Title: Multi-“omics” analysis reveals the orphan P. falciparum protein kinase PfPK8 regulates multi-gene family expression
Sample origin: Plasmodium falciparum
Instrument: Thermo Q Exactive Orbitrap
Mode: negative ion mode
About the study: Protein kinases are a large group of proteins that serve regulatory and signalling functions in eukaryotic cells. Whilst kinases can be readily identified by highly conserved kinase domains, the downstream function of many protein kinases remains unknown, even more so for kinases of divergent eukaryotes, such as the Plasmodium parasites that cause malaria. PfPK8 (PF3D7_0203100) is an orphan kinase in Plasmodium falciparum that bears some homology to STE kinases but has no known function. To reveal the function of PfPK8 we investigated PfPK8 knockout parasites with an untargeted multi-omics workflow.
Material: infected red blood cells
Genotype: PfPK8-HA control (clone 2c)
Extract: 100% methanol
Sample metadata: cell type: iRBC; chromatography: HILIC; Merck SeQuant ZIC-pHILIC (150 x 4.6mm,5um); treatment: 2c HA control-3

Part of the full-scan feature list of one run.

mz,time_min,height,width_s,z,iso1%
141.056,7.78,2.4e5,5,-,-
246.135,7.78,2.4e5,4,-,-
126.056,7.78,2.3e5,7,-,-
482.329,7.78,2.3e5,5,2,91
542.346,7.78,2.0e5,5,-,-
693.493,7.78,2.0e5,5,-,-
325.180,7.78,2.0e5,5,-,-
271.191,7.78,2.0e5,5,-,-
568.363,7.78,1.9e5,5,-,-
97.066,7.78,1.9e5,5,-,-
812.969,7.78,1.9e5,4,2,82
377.183,7.78,1.9e5,5,-,-
158.082,7.78,1.9e5,4,-,-
408.225,7.78,1.7e5,5,-,-
255.135,7.78,1.7e5,5,-,-
185.129,7.78,1.7e5,3,-,-
281.152,7.78,1.7e5,6,-,-
286.177,7.78,1.5e5,5,-,-
103.040,7.78,1.5e5,5,-,-
564.316,7.78,1.5e5,7,1,58
482.255,7.78,1.5e5,6,-,-
175.061,7.78,1.4e5,8,-,-
524.359,7.78,1.3e5,4,-,-
227.103,7.78,1.3e5,4,-,-
342.141,7.78,1.3e5,4,-,-
182.046,7.78,9.0e4,5,-,-
183.066,7.78,8.6e4,7,-,-
215.139,7.78,8.3e4,5,-,-
245.150,7.78,8.0e4,6,-,-
755.495,7.78,8.0e4,6,-,-
437.267,7.78,7.8e4,7,-,-
243.087,7.78,7.5e4,12,-,-
231.124,7.78,7.4e4,7,-,-
185.046,7.78,7.2e4,7,-,-
255.087,7.78,7.2e4,13,-,-
150.056,7.78,6.9e4,6,-,-
153.056,7.78,6.0e4,7,-,-
586.329,7.80,5.1e5,4,-,-
296.082,7.80,4.2e5,5,-,-
471.263,7.80,3.9e5,6,2,46
243.160,7.80,3.3e5,7,-,-
470.254,7.80,3.2e5,7,-,-
224.166,7.80,3.2e5,4,-,-
170.082,7.80,3.1e5,5,-,-
366.214,7.80,2.9e5,5,-,-
514.674,7.80,2.9e5,5,2,44
231.135,7.80,2.8e5,5,-,-
251.104,7.80,2.8e5,6,-,-
137.036,7.80,2.8e5,5,-,-
440.251,7.80,2.6e5,6,-,-
125.036,7.80,2.3e5,5,-,-
133.087,7.80,2.3e5,5,-,-
300.290,7.80,1.8e5,4,-,-
654.413,7.80,1.8e5,5,2,43
660.278,7.80,1.7e5,5,-,-
595.418,7.80,1.7e5,5,-,-
381.123,7.80,1.7e5,5,-,-
265.119,7.80,1.5e5,4,-,-
231.087,7.80,1.5e5,5,-,-
341.208,7.80,1.5e5,7,-,-
230.140,7.80,1.3e5,5,-,-
688.331,7.80,1.3e5,4,-,-
1225.745,7.80,1.3e5,3,-,-
255.365,7.80,8.8e4,4,-,-
217.072,7.80,6.6e4,4,-,-
87.008,7.81,5.1e5,24,-,-
501.664,7.81,2.2e5,7,2,48
191.082,7.81,1.3e5,8,-,-
417.199,7.81,1.2e5,5,-,-
288.156,7.81,1.2e5,9,-,-
469.307,7.81,1.0e5,7,-,-
147.066,7.81,9.4e4,4,-,-
356.219,7.81,8.1e4,14,-,-
470.224,7.81,7.3e4,5,-,-
563.312,7.83,1.2e5,7,-,-
1132.772,7.83,8.6e4,6,-,-
943.532,7.83,6.5e4,6,-,-
1030.355,7.85,5.1e4,4,-,-
426.286,7.88,2.8e5,27,-,-
823.588,7.91,6.0e4,40,-,-
738.506,7.91,6.0e4,26,-,-
297.066,7.92,2.1e5,10,1,16
701.512,7.92,1.1e5,60,1,64
135.031,7.92,7.2e4,10,-,-
846.585,7.92,7.1e4,34,1,41
837.544,7.92,5.6e4,32,-,-
774.532,7.92,5.5e4,35,-,-
112.995,7.94,1.6e5,17,-,-
309.129,7.94,1.5e5,33,-,-
688.493,7.94,5.2e4,51,-,-
812.543,7.96,6.2e4,52,-,-
120.067,7.96,5.3e4,50,-,-
768.553,7.99,7.8e4,50,-,-
811.533,7.99,6.4e4,46,-,-
885.549,7.99,5.6e4,44,-,-
400.253,7.99,5.5e4,50,-,-
112.995,8.00,1.0e5,4,-,-
135.945,8.00,7.2e4,81,-,-
767.543,8.00,5.4e4,51,-,-
792.551,8.02,8.7e4,63,-,-
169.098,8.04,1.8e5,87,-,-
218.123,8.04,7.8e4,34,-,-
200.174,8.04,5.1e4,61,-,-
200.088,8.07,6.2e4,29,-,-
382.173,8.10,2.3e5,83,-,-
267.146,8.10,2.3e5,41,-,-
132.012,8.12,1.3e5,34,-,-
699.494,8.12,5.4e4,42,-,-
761.458,8.13,3.0e5,40,1,41
168.067,8.20,5.3e5,11,1,10
87.008,8.20,3.4e5,10,-,-
742.542,8.20,3.3e5,78,-,-
144.067,8.20,1.9e5,75,-,-
164.035,8.22,2.9e5,59,-,-
731.543,8.22,5.8e4,38,-,-
529.241,8.23,8.9e4,28,1,34
665.326,8.23,6.9e4,25,-,-
401.183,8.25,1.1e5,37,-,-
264.117,8.25,9.0e4,25,-,-
116.960,8.25,7.4e4,71,-,-
249.055,8.28,1.7e5,38,-,-
260.104,8.28,9.6e4,35,-,-
312.266,8.28,6.9e4,52,-,-
383.176,8.28,5.0e4,58,-,-
181.072,8.34,8.1e4,62,-,-
164.072,8.34,5.7e4,56,-,-
89.024,8.38,4.7e5,9,-,-
112.994,8.38,1.9e5,4,-,-
132.868,8.38,5.8e4,10,-,-
714.509,8.39,1.1e5,68,-,-
218.103,8.39,9.2e4,33,-,-
416.186,8.41,1.4e5,69,-,-
87.045,8.42,8.1e4,46,-,-
300.135,8.44,4.7e5,41,-,-
597.387,8.44,8.1e4,43,-,-
112.978,8.49,1.7e5,15,-,-
332.146,8.49,1.4e5,79,-,-
301.140,8.49,9.7e4,33,-,-
690.506,8.49,5.6e4,51,-,-
862.554,8.50,9.1e4,64,-,-
144.975,8.55,6.4e4,51,-,-
375.188,8.59,5.1e4,20,-,-
112.976,8.62,8.3e4,3,-,-
257.151,8.63,1.9e5,80,-,-
130.051,8.63,1.8e5,57,-,-
237.111,8.63,1.5e5,8,-,-
119.050,8.63,6.4e4,66,-,-
714.477,8.65,6.4e4,18,-,-
298.190,8.67,8.8e4,58,-,-
255.089,8.68,2.0e5,15,-,-
89.031,8.68,6.9e4,5,-,-
88.040,8.68,6.7e4,59,-,-
215.129,8.68,6.5e4,32,-,-
405.177,8.68,5.8e4,19,-,-
100.985,8.70,1.5e5,61,-,-
213.124,8.72,2.2e5,46,-,-
89.030,8.75,1.3e5,10,-,-
89.017,8.75,9.5e4,7,-,-
244.130,8.75,8.8e4,42,-,-
385.173,8.75,5.9e4,12,-,-
186.056,8.80,8.5e4,12,-,-
237.136,8.80,6.7e4,7,-,-
213.077,8.80,5.8e4,12,-,-
223.028,8.80,5.3e4,12,-,-
89.033,8.81,8.3e4,8,-,-
982.654,8.81,6.0e4,30,-,-
275.047,8.83,1.1e5,29,-,-
918.601,8.83,6.4e4,17,-,-
237.131,8.84,1.2e5,5,-,-
260.076,8.84,7.8e4,18,-,-
257.239,8.84,5.5e4,38,-,-
237.071,8.86,3.1e5,10,-,-
705.422,8.89,5.4e4,12,-,-
637.350,8.89,5.2e4,13,-,-
297.243,8.91,5.6e4,14,-,-
692.431,8.92,6.7e4,18,-,-
134.865,8.92,5.6e4,9,-,-
101.736,8.92,5.3e4,29,-,-
93.973,8.92,5.2e4,10,-,-
214.832,8.94,9.6e4,7,-,-
607.350,8.94,6.8e4,25,-,-
103.015,8.96,8.0e4,64,-,-
212.835,8.96,7.0e4,10,-,-
495.250,8.96,6.5e4,7,-,-
341.146,8.97,2.1e5,26,1,13
579.245,8.97,1.4e5,25,1,34
608.336,8.97,5.4e4,23,-,-
620.272,8.99,6.0e4,15,-,-
199.097,8.99,5.3e4,24,-,-
654.285,9.00,8.7e4,22,-,-
1101.664,9.00,5.0e4,13,-,-
132.868,9.04,7.4e4,8,-,-
165.041,9.04,5.7e4,6,-,-
160.062,9.04,5.5e4,7,-,-
112.992,9.05,1.0e5,8,-,-
112.979,9.07,1.0e5,10,-,-
359.125,9.07,8.1e4,4,-,-
245.114,9.07,5.6e4,6,-,-
237.137,9.08,2.1e5,14,-,-
93.972,9.10,5.6e4,8,-,-
